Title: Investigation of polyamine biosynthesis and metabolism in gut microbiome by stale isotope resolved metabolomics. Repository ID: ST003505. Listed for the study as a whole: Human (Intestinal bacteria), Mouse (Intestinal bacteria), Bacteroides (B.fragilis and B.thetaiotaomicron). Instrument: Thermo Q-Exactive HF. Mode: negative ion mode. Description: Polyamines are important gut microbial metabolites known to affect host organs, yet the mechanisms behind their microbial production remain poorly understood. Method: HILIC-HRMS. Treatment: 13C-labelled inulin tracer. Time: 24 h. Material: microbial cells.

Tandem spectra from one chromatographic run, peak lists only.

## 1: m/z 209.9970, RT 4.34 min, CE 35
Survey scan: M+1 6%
58.9937   169 | 68.9934   1000 | 166.0520   344 | 166.9912   818 | 179.1105   219

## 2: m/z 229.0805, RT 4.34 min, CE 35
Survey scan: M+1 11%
58.0278   75 | 61.0185   54 | 68.9936   93 | 70.0277   58 | 82.0276   125 | 84.0432   40 | 85.0385   107 | 96.0068   51 | 98.0225   134 | 113.0333   213 | 113.0696   74 | 114.0174   83 | 115.0853   140 | 116.0693   508 | 127.0853   138 | 128.0331   44 | 129.1007   65 | 141.0645   1000 | 142.0682   67 | 166.9914   63 | 167.0434   60 | 167.0801   53 | 169.0957   78 | 185.0542   795 | 186.0579   61 | 212.1016   167 | 213.0858   75 | 229.0807   74

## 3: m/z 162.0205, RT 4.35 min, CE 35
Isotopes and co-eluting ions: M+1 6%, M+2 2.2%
53.0461   82 | 59.0835   72 | 74.9888   180 | 87.0061   93 | 88.0381   661 | 89.0417   114 | 89.0605   128 | 90.0449   1000 | 91.0479   209 | 99.8994   87 | 117.0920   699 | 118.0953   206 | 119.0989   559 | 162.0196   548

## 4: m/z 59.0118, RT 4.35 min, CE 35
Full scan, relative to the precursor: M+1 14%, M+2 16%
59.0118   1000

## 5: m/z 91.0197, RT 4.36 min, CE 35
59.9652   44 | 74.9885   1000 | 75.9600   69 | 75.9881   40 | 76.9678   10 | 91.0198   326

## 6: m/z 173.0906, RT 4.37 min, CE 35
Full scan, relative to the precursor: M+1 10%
58.0278   155 | 59.0118   61 | 71.0111   11 | 73.0385   185 | 78.9566   18 | 86.0224   15 | 87.0065   232 | 88.0381   371 | 100.0742   21 | 112.0379   45 | 114.0173   56 | 115.0013   60 | 116.0693   896 | 117.0725   51 | 127.0852   16 | 128.0330   19 | 129.1009   1000 | 130.0484   122 | 130.0639   17 | 130.1042   99 | 154.9450   47 | 156.0282   82 | 173.0906   947

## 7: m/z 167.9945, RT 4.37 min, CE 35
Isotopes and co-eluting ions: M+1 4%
68.9936   1000 | 69.9969   29

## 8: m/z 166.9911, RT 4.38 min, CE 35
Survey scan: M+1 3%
68.9936   1000 | 69.9969   14 | 166.9914   62

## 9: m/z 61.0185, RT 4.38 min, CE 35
60.0152   7 | 60.9911   1000 | 61.0185   208

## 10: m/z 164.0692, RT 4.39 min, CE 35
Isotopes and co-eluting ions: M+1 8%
72.0069   331 | 74.9885   16 | 77.0040   13 | 91.0530   16 | 92.9989   12 | 121.0272   11 | 147.0427   1000 | 148.0463   124 | 149.0071   483 | 164.0692   547

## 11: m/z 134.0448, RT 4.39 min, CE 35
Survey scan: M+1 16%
91.0480   6 | 92.0232   24 | 107.0340   111 | 108.0375   12 | 134.0448   1000

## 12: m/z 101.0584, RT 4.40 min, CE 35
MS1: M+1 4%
56.9938   99 | 60.9910   30 | 63.0398   5 | 101.0585   1000
